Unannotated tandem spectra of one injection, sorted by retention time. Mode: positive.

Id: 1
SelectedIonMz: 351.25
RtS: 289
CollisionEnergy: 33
mzs: [194.98, 235.13, 236.28, 253.19, 254.21, 263.26, 281.08, 282.13, 315.42, 316.50, 332.26, 333.33, 334.46]
intensities: [14, 345, 34, 130, 15, 11, 519, 62, 61, 19, 19, 1000, 141]

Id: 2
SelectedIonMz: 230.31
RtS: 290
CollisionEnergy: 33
mzs: [70.90, 85.06, 212.29, 213.24]
intensities: [15, 17, 1000, 184]

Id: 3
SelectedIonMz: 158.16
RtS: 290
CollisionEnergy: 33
mzs: [56.85, 73.77, 83.97, 90.90, 101.99, 103.07, 116.05, 124.98, 139.13, 140.05, 141.04, 142.11, 158.14]
intensities: [27, 12, 8, 40, 740, 24, 45, 16, 48, 14, 16, 9, 1000]

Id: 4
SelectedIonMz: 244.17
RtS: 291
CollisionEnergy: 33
mzs: [226.25]
intensities: [1000]

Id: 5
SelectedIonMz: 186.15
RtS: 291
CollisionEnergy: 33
mzs: [56.92, 70.82, 84.91, 98.86, 110.00, 112.79, 139.05, 149.03, 150.96, 153.01, 153.97, 157.16, 167.09, 167.99, 169.05, 186.24]
intensities: [582, 1000, 638, 75, 62, 31, 18, 15, 10, 19, 33, 11, 110, 62, 138, 13]

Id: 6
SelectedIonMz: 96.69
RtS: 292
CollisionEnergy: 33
mzs: [95.84, 96.96]
intensities: [1000, 437]

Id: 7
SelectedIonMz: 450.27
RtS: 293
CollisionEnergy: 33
mzs: [245.09, 415.34, 431.84, 432.74, 433.34]
intensities: [21, 1000, 11, 33, 125]

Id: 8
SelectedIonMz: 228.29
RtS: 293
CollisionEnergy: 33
mzs: [94.97, 97.05, 109.04, 111.03, 113.08, 114.98, 119.03, 126.94, 128.99, 132.98, 135.10, 147.20, 151.21, 158.89, 175.15, 176.08, 193.14, 194.19, 209.48, 210.10, 211.08, 212.17]
intensities: [36, 38, 42, 17, 12, 14, 17, 13, 19, 25, 23, 26, 43, 27, 639, 28, 1000, 44, 22, 408, 815, 27]

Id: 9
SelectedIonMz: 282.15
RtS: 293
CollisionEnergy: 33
mzs: [250.17, 251.26]
intensities: [1000, 38]

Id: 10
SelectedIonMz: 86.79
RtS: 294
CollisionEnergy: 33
mzs: [68.89, 86.94]
intensities: [13, 1000]

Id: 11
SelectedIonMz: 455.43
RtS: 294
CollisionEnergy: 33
mzs: [211.06, 212.07, 225.12, 227.21, 245.24, 253.07, 267.29, 268.25, 281.15, 285.22, 286.22, 373.22, 399.45, 408.76, 409.62, 410.38, 419.25, 422.30, 423.55, 436.35, 437.44, 438.58]
intensities: [1000, 97, 43, 59, 37, 37, 790, 77, 73, 281, 50, 29, 100, 38, 30, 27, 42, 38, 75, 168, 938, 204]

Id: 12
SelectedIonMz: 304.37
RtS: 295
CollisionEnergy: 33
mzs: [90.96, 111.08, 121.99, 198.64, 199.26, 212.30, 213.28, 243.23, 245.25, 257.25, 259.25, 267.40, 268.48, 273.20, 285.28, 285.92, 286.86]
intensities: [51, 13, 75, 20, 116, 448, 64, 14, 11, 17, 12, 25, 18, 21, 147, 20, 1000]

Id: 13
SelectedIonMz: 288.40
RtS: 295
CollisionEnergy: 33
mzs: [87.98, 101.89, 105.91, 145.05, 159.19, 173.16, 175.22, 187.07, 199.09, 203.21, 213.28, 227.22, 229.23, 230.26, 231.27, 243.07, 244.29, 245.30, 259.44, 269.44, 270.37, 271.45]
intensities: [64, 65, 103, 35, 34, 26, 23, 27, 25, 33, 68, 42, 106, 24, 31, 34, 64, 39, 27, 779, 1000, 183]

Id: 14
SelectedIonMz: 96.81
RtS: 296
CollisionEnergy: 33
mzs: [95.82, 96.90]
intensities: [1000, 409]

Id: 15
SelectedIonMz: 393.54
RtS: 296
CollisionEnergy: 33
mzs: [361.43, 362.44, 375.25]
intensities: [1000, 187, 11]

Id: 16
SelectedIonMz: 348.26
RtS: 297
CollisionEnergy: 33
mzs: [155.17, 173.03, 195.15, 212.93, 277.28, 295.24, 312.91, 330.36]
intensities: [14, 42, 158, 1000, 13, 174, 146, 11]

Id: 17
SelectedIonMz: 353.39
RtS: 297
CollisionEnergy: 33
mzs: [234.53, 235.16, 236.16, 253.27, 261.77, 300.71, 317.32, 318.32, 320.46, 324.16, 325.18, 326.29, 335.34, 336.34]
intensities: [15, 380, 13, 128, 12, 11, 119, 30, 18, 30, 306, 84, 1000, 168]

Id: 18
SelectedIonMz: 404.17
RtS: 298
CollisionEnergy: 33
mzs: [281.20, 369.37, 386.40, 387.09]
intensities: [16, 27, 91, 1000]

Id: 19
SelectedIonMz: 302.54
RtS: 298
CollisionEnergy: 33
mzs: [88.03, 102.03, 105.91, 240.33, 258.37, 259.38, 284.38, 285.28]
intensities: [27, 65, 84, 13, 48, 13, 1000, 201]

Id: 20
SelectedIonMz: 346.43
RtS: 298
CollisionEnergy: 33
mzs: [217.22, 284.36, 285.33, 313.30, 328.44, 329.45]
intensities: [29, 1000, 194, 30, 102, 26]

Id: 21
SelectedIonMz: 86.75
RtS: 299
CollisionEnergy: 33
mzs: [85.89, 86.83]
intensities: [533, 1000]

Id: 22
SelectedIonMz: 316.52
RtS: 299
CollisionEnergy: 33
mzs: [101.99, 105.96, 107.00, 134.99, 135.83, 254.31, 269.38, 271.23, 272.27, 273.43, 280.37, 281.43, 298.31, 299.36]
intensities: [12, 1000, 41, 71, 11, 14, 20, 42, 21, 11, 90, 20, 703, 146]

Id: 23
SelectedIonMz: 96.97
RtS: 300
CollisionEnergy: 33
mzs: [54.95, 96.88]
intensities: [7, 1000]

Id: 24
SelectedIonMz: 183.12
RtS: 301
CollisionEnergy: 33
mzs: [104.98, 106.01, 133.98, 134.97, 136.05, 136.98, 149.96, 164.02, 165.06, 165.98]
intensities: [1000, 67, 53, 84, 26, 13, 46, 12, 55, 10]

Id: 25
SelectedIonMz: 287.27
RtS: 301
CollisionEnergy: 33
mzs: [145.00, 147.11, 159.11, 163.05, 173.05, 177.20, 187.22, 189.25, 199.29, 203.20, 213.19, 215.14, 217.23, 227.22, 229.28, 231.21, 243.22, 245.41, 259.25, 268.38, 269.20, 270.41]
intensities: [64, 40, 49, 53, 58, 52, 65, 49, 73, 89, 127, 43, 45, 92, 160, 94, 63, 64, 95, 119, 1000, 47]

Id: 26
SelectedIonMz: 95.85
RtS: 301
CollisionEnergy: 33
mzs: [94.92, 95.86]
intensities: [425, 1000]

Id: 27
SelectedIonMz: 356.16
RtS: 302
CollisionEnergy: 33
mzs: [161.07, 195.13, 196.96, 198.07, 199.06, 255.25, 256.26, 267.07, 285.09, 299.29, 302.75, 303.37, 309.17, 311.28, 313.26, 320.42, 321.30, 323.30, 325.15, 337.35, 338.19, 339.27]
intensities: [89, 153, 1000, 69, 46, 220, 38, 67, 68, 72, 37, 229, 54, 59, 33, 89, 197, 43, 109, 458, 621, 133]

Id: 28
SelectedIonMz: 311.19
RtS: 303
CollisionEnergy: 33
mzs: [237.15, 255.06, 293.13]
intensities: [324, 463, 1000]

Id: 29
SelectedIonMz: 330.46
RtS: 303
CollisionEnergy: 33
mzs: [102.00, 105.85, 268.40, 276.33, 286.33, 287.39, 294.24, 295.27, 312.46, 313.44]
intensities: [35, 58, 23, 12, 65, 12, 61, 11, 1000, 224]

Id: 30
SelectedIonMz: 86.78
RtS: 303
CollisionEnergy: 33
mzs: [69.02, 86.89]
intensities: [5, 1000]

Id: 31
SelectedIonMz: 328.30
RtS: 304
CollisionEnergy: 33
mzs: [239.22, 257.26, 275.32, 282.55, 293.08, 309.33, 310.43, 311.28]
intensities: [14, 47, 755, 17, 1000, 18, 76, 35]

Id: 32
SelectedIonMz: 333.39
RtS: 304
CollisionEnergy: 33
mzs: [179.06, 193.04, 259.30, 263.15, 264.13, 269.23, 271.36, 275.56, 277.22, 279.44, 285.96, 286.76, 287.41, 290.59, 296.52, 297.23, 299.25, 300.44, 301.13, 314.35, 315.30, 316.23]
intensities: [50, 15, 18, 436, 75, 46, 37, 23, 71, 37, 16, 19, 87, 17, 70, 86, 29, 22, 41, 219, 1000, 173]

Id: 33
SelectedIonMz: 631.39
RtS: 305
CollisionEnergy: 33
mzs: [381.33, 469.37, 470.37]
intensities: [45, 1000, 226]

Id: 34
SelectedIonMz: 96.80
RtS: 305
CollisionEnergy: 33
mzs: [95.92, 97.00]
intensities: [1000, 354]

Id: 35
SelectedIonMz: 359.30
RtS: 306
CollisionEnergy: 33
mzs: [164.17, 189.13, 190.06, 191.05, 208.14, 312.23, 313.29, 314.20, 323.19, 327.14, 340.50, 341.39, 342.36]
intensities: [15, 72, 1000, 66, 119, 95, 782, 85, 11, 14, 175, 154, 16]

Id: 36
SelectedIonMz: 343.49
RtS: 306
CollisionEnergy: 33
mzs: [134.05, 135.12, 189.13, 190.12, 220.27, 221.24, 222.20, 245.12, 259.31, 275.34, 276.50, 283.35, 284.40, 296.35, 297.45, 299.37, 307.28, 308.28, 311.34, 325.07, 326.29, 327.20]
intensities: [72, 61, 194, 35, 248, 159, 32, 35, 53, 76, 23, 41, 77, 25, 34, 25, 113, 34, 49, 1000, 315, 29]

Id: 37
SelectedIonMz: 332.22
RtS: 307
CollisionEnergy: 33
mzs: [149.01, 313.42, 314.90]
intensities: [109, 43, 1000]

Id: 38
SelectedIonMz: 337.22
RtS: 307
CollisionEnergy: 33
mzs: [168.09, 209.48, 211.13, 249.31, 267.82, 268.88, 269.98, 272.07, 273.13, 277.18, 290.47, 291.20, 295.21, 301.21, 304.72, 305.42, 306.56, 308.47, 318.31, 319.19, 320.18, 322.79]
intensities: [22, 23, 48, 31, 27, 31, 22, 45, 30, 1000, 32, 92, 48, 135, 80, 47, 32, 26, 272, 484, 75, 47]

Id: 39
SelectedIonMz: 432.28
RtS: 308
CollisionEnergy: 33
mzs: [295.26, 397.36, 415.16]
intensities: [18, 19, 1000]

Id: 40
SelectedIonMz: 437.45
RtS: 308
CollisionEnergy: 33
mzs: [209.14, 243.27, 259.16, 303.22, 304.23, 377.42, 378.32, 401.01, 407.35, 408.42, 412.74, 418.55, 419.30, 420.19]
intensities: [20, 27, 24, 1000, 129, 36, 16, 16, 63, 28, 12, 71, 92, 36]

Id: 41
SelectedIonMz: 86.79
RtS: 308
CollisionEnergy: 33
mzs: [57.06, 58.89, 69.00, 86.86]
intensities: [1, 1, 5, 1000]

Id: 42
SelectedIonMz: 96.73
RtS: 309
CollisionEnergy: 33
mzs: [95.94, 96.98]
intensities: [1000, 314]

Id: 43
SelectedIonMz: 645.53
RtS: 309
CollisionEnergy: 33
mzs: [381.26, 395.34, 483.38, 484.35, 543.48]
intensities: [28, 25, 1000, 207, 17]

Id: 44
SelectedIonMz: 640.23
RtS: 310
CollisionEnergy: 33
mzs: [239.17, 252.99, 340.36, 341.08, 354.83, 442.44, 443.10, 477.81, 478.43]
intensities: [32, 72, 21, 101, 99, 259, 1000, 17, 33]

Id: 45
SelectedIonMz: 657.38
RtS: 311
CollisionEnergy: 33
mzs: [393.41, 394.36, 395.40, 495.33, 496.32, 555.51, 639.69]
intensities: [49, 12, 13, 1000, 213, 14, 11]

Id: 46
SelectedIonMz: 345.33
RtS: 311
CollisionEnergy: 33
mzs: [177.13, 185.04, 206.28, 209.01, 231.14, 247.21, 264.24, 271.26, 272.39, 284.38, 287.21, 291.12, 298.47, 299.35, 303.27, 304.18, 309.12, 310.26, 318.43, 326.41, 327.22, 328.16]
intensities: [20, 19, 25, 25, 27, 137, 22, 18, 20, 17, 22, 81, 60, 16, 92, 29, 224, 50, 19, 201, 1000, 260]

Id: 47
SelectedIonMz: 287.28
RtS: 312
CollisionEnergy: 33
mzs: [145.16, 147.03, 158.97, 161.06, 163.14, 173.17, 175.25, 177.10, 185.13, 187.23, 199.12, 201.28, 213.18, 217.31, 227.25, 229.21, 231.09, 241.07, 243.25, 259.38, 268.75, 269.36]
intensities: [54, 39, 49, 43, 40, 51, 38, 46, 39, 40, 84, 40, 121, 41, 77, 104, 66, 46, 47, 49, 211, 1000]

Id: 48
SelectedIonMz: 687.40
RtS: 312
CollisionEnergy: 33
mzs: [227.11, 381.31, 382.26, 395.44, 483.41, 484.41, 585.37]
intensities: [23, 65, 11, 39, 1000, 208, 19]

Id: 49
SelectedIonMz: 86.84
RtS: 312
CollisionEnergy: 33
mzs: [68.93, 86.81]
intensities: [3, 1000]

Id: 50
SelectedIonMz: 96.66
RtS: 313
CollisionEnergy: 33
mzs: [52.99, 54.96, 96.81]
intensities: [2, 2, 1000]

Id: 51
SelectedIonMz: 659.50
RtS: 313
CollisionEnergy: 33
mzs: [395.36, 497.35, 498.37, 557.47]
intensities: [56, 1000, 211, 19]

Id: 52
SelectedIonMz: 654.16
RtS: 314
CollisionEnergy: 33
mzs: [253.08, 355.02, 456.20, 457.03, 492.26]
intensities: [92, 213, 111, 1000, 45]

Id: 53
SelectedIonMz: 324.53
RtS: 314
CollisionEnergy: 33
mzs: [99.34, 100.01, 112.99, 207.18, 220.30, 221.30, 235.18, 239.29, 243.27, 244.30, 258.38, 261.39, 262.42, 278.30, 280.35, 286.62, 287.38, 288.34, 304.49, 305.48, 306.45, 307.41]
intensities: [43, 231, 81, 38, 40, 119, 41, 58, 35, 62, 45, 66, 70, 37, 81, 88, 189, 209, 50, 312, 1000, 121]

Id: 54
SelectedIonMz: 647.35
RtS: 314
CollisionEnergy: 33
mzs: [305.60, 306.39, 322.36, 323.40, 324.39, 325.37]
intensities: [18, 22, 11, 251, 1000, 30]

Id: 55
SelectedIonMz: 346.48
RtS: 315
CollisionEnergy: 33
mzs: [151.10, 159.26, 191.21, 230.98, 241.14, 243.31, 247.37, 263.12, 268.43, 272.46, 289.15, 291.56, 309.30, 311.34, 313.28, 316.51, 317.38, 327.41, 328.38, 329.43, 330.23, 338.01]
intensities: [175, 83, 168, 135, 247, 208, 214, 111, 141, 122, 117, 135, 139, 475, 198, 94, 202, 966, 319, 1000, 209, 274]

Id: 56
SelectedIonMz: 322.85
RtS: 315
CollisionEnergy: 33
mzs: [98.97, 100.02, 111.94, 113.05, 206.31, 219.35, 220.21, 221.32, 238.18, 243.33, 244.33, 258.46, 260.28, 261.40, 262.40, 277.31, 279.25, 285.28, 286.41, 287.38, 304.34, 305.40]
intensities: [99, 177, 37, 52, 37, 56, 92, 44, 46, 63, 53, 43, 50, 66, 46, 57, 82, 81, 200, 220, 457, 1000]

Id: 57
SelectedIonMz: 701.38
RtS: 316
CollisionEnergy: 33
mzs: [227.05, 395.26, 396.31, 497.38, 498.45, 599.46, 682.90, 683.51]
intensities: [18, 86, 23, 1000, 212, 26, 10, 27]

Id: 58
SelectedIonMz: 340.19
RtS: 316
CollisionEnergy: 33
mzs: [111.10, 137.09, 177.21, 179.24, 195.19, 203.09, 213.24, 221.12, 229.36, 243.19, 247.09, 259.23, 261.14, 269.30, 287.18, 303.82, 304.44, 305.22, 312.33, 321.18, 322.13, 323.40]
intensities: [18, 30, 71, 29, 49, 120, 19, 49, 69, 216, 23, 30, 470, 158, 760, 25, 126, 84, 83, 38, 1000, 23]

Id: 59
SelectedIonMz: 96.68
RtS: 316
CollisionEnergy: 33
mzs: [95.85, 96.87]
intensities: [1000, 256]

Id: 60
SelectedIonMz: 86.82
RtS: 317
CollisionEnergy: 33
mzs: [86.04, 86.89]
intensities: [92, 1000]

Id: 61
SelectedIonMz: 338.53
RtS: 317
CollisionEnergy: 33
mzs: [109.01, 134.87, 142.00, 149.15, 163.08, 170.14, 184.03, 191.26, 198.31, 205.35, 212.30, 226.32, 233.33, 240.23, 254.30, 268.15, 282.44, 303.32, 304.30, 319.50, 321.34, 322.51]
intensities: [28, 55, 26, 49, 44, 37, 42, 31, 36, 31, 48, 60, 26, 73, 57, 69, 58, 651, 115, 40, 1000, 180]

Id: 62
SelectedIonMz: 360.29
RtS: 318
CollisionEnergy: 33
mzs: [163.09, 341.26, 342.15, 342.84]
intensities: [158, 24, 48, 1000]

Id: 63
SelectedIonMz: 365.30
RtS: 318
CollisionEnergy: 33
mzs: [110.95, 163.05, 179.32, 195.14, 201.24, 237.26, 243.08, 244.20, 245.50, 297.07, 305.22, 315.46, 318.73, 319.43, 320.38, 329.37, 332.28, 333.29, 334.35, 346.69, 347.35, 348.24]
intensities: [13, 16, 16, 16, 15, 17, 1000, 145, 16, 23, 23, 50, 32, 93, 37, 35, 27, 198, 54, 87, 186, 14]

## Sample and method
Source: Nicotiana tabacum
Sample: strain: White Burley; material: leaf; method: LC-MS positive ion mode, Thermo LTQ
Project: M-CMV infected Nicotiana tabacum
Accession: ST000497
